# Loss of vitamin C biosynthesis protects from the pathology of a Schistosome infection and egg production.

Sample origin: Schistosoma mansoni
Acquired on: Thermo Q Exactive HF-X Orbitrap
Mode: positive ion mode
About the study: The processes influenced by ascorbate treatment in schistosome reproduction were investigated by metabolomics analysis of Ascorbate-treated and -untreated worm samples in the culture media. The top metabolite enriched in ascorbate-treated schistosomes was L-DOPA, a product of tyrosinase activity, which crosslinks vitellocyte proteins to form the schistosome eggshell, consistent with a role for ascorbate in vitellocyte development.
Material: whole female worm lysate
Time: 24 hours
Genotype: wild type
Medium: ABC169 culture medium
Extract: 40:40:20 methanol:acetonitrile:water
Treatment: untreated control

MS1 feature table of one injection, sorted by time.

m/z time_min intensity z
199.001 4.91 4.5e5 -
134.027 4.91 3.4e5 -
195.087 4.91 2.5e5 -
313.143 4.93 2.5e5 -
107.049 4.95 6.5e5 -
171.112 4.95 5.9e5 -
126.055 4.95 5.0e5 -
277.061 4.97 5.5e5 -
131.049 4.99 6.6e5 -
283.068 4.99 2.9e5 -
144.080 5.00 6.3e5 -
120.105 5.00 5.1e5 -
299.043 5.00 3.7e5 -
300.471 5.02 5.3e5 -
149.023 5.02 4.8e5 -
149.059 5.02 4.6e5 -
91.054 5.04 8.4e5 -
107.966 5.04 7.2e5 -
120.056 5.04 5.1e5 -
84.081 5.04 3.8e5 -
240.109 5.08 7.6e5 -
225.397 5.14 1.4e6 -
104.070 5.14 7.6e5 -
77.821 5.14 4.6e5 -
220.117 5.16 1.4e6 -
235.155 5.16 5.2e5 -
235.145 5.16 3.2e5 -
305.123 5.18 9.5e5 -
241.102 5.18 6.1e5 -
165.050 5.19 2.3e6 -
157.045 5.21 2.3e6 -
195.599 5.21 8.4e5 -
257.080 5.21 7.1e5 -
216.053 5.23 5.8e5 -
117.749 5.25 1.9e6 -
140.037 5.27 6.5e5 -
225.396 5.29 2.2e6 -
80.049 5.31 6.3e5 -
117.734 5.33 1.4e6 -
118.440 5.33 1.2e6 -
77.844 5.33 5.1e5 -
371.101 5.35 6.1e5 -
77.867 5.36 5.8e5 -
119.087 5.38 2.5e6 -
119.152 5.38 1.3e6 -
77.821 5.38 5.6e5 -
77.878 5.38 5.4e5 -
225.397 5.40 1.5e6 -
119.153 5.40 1.5e6 -
117.034 5.40 1.3e6 -
300.469 5.40 8.3e5 -
206.991 5.40 7.3e5 -
77.810 5.40 6.8e5 -
77.867 5.40 6.2e5 -
236.162 5.42 1.4e6 -
235.099 5.44 1.6e6 -
117.035 5.44 1.4e6 -
123.055 5.46 1.4e6 -
206.077 5.46 4.2e5 -
235.175 5.48 8.7e5 -
237.169 5.48 7.7e5 -
258.021 5.48 5.5e5 -
86.111 5.50 3.0e5 -
102.055 5.51 1.0e6 -
242.043 5.51 4.2e5 -
283.069 5.53 1.2e6 -
299.043 5.53 1.1e6 -
152.054 5.53 9.3e5 -
201.052 5.53 8.6e5 -
370.199 5.55 2.0e6 -
379.057 5.55 8.2e5 -
138.054 5.55 8.0e5 -
160.042 5.55 6.9e5 -
362.085 5.55 6.2e5 -
140.002 5.55 5.2e5 -
126.055 5.55 2.9e5 -
104.053 5.57 1.7e6 -
541.114 5.57 8.4e5 -
309.125 5.59 1.4e6 -
265.102 5.59 8.0e5 -
261.075 5.59 4.2e5 -
151.061 5.61 1.1e6 -
204.995 5.61 1.0e6 -
515.149 5.61 6.8e5 -
213.123 5.61 3.5e5 -
183.061 5.61 3.0e5 -
239.127 5.63 2.4e6 -
388.156 5.63 2.0e6 -
539.117 5.63 1.4e6 -
443.194 5.65 1.2e6 -
462.145 5.65 7.5e5 -
239.080 5.67 2.4e6 -
302.113 5.67 2.0e6 -
318.078 5.67 9.2e5 -
615.225 5.67 7.1e5 -
239.083 5.68 2.1e6 -
239.134 5.68 2.0e6 -
975.382 5.68 1.9e6 1
753.259 5.68 1.2e6 -
503.199 5.68 8.6e5 -
99.092 5.68 4.7e5 -
953.399 5.72 1.8e6 1
221.095 5.72 1.6e6 -
72.081 5.72 1.5e6 -
242.186 5.72 1.1e6 -
237.090 5.72 1.0e6 -
236.084 5.72 9.0e5 -
195.080 5.72 6.7e5 -
119.299 5.72 6.6e5 -
238.092 5.72 5.1e5 -
144.080 5.72 4.9e5 -
157.133 5.72 4.1e5 -
159.091 5.72 3.4e5 -
238.135 5.74 1.6e6 -
240.082 5.74 1.5e6 -
74.060 5.74 8.3e5 -
97.076 5.74 7.1e5 -
113.107 5.74 5.2e5 -
159.076 5.74 4.3e5 -
152.037 5.76 1.2e6 -
230.113 5.76 8.5e5 -
84.044 5.76 7.3e5 -
81.045 5.76 6.7e5 -
177.086 5.76 6.4e5 -
261.144 5.76 6.3e5 -
244.093 5.78 1.6e6 -
450.192 5.78 1.6e6 -
482.190 5.78 1.4e6 -
130.049 5.78 8.9e5 -
244.129 5.78 8.7e5 -
272.125 5.78 6.8e5 -
227.113 5.78 4.5e5 -
360.178 5.78 4.4e5 -
499.241 5.78 4.4e5 -
88.075 5.80 2.2e6 -
213.123 5.80 9.1e5 -
146.060 5.80 7.9e5 -
149.023 5.80 4.0e5 -
120.065 5.80 3.6e5 -
70.065 5.82 1.3e6 -
125.071 5.82 4.3e5 -
124.087 5.82 4.3e5 -
148.096 5.82 3.6e5 -
811.601 5.82 3.5e5 -
111.055 5.82 3.1e5 -
384.215 5.82 2.0e5 -
171.112 5.84 1.3e6 -
235.164 5.84 6.0e5 -
204.086 5.84 3.9e5 -
199.071 5.84 3.2e5 -
234.108 5.84 2.9e5 -
102.091 5.84 2.7e5 -
458.307 5.84 2.1e5 -
419.314 5.84 1.6e5 -
95.060 5.85 2.1e6 -
189.073 5.85 7.8e5 -
243.108 5.85 4.6e5 -
521.167 5.85 4.5e5 -
186.076 5.85 1.8e5 -
112.087 5.87 8.9e5 -
322.186 5.87 7.3e5 -
782.566 5.87 6.1e5 -
170.092 5.87 4.5e5 -
472.174 5.87 3.6e5 -
806.567 5.87 3.4e5 -
115.086 5.87 2.4e5 -
146.117 5.89 1.0e6 -
130.086 5.89 9.5e5 -
362.083 5.89 6.4e5 -
810.598 5.89 5.4e5 -
783.571 5.89 5.3e5 -
243.052 5.89 3.6e5 -
267.119 5.89 3.2e5 -
76.039 5.89 2.7e5 -
96.922 5.89 2.6e5 -
786.599 5.89 2.6e5 -
195.087 5.89 2.6e5 -
202.180 5.89 2.0e5 -
113.071 5.89 2.0e5 -
543.148 5.89 1.9e5 -
122.081 5.91 1.9e6 -
104.070 5.91 1.9e6 -
212.099 5.91 1.0e6 -
114.066 5.91 5.6e5 -
116.024 5.91 5.4e5 -
190.012 5.91 4.8e5 -
711.067 5.91 4.6e5 -
212.153 5.91 4.5e5 -
715.061 5.91 4.2e5 -
194.084 5.91 3.7e5 -
331.249 5.91 3.1e5 -
709.070 5.91 3.0e5 -
194.117 5.91 2.2e5 -
100.075 5.91 1.5e5 -
836.614 5.93 3.8e5 -
713.064 5.95 6.1e5 -
118.093 5.95 4.8e5 -
247.165 5.95 3.1e5 -
230.139 5.95 2.5e5 -
279.059 5.97 3.4e5 -
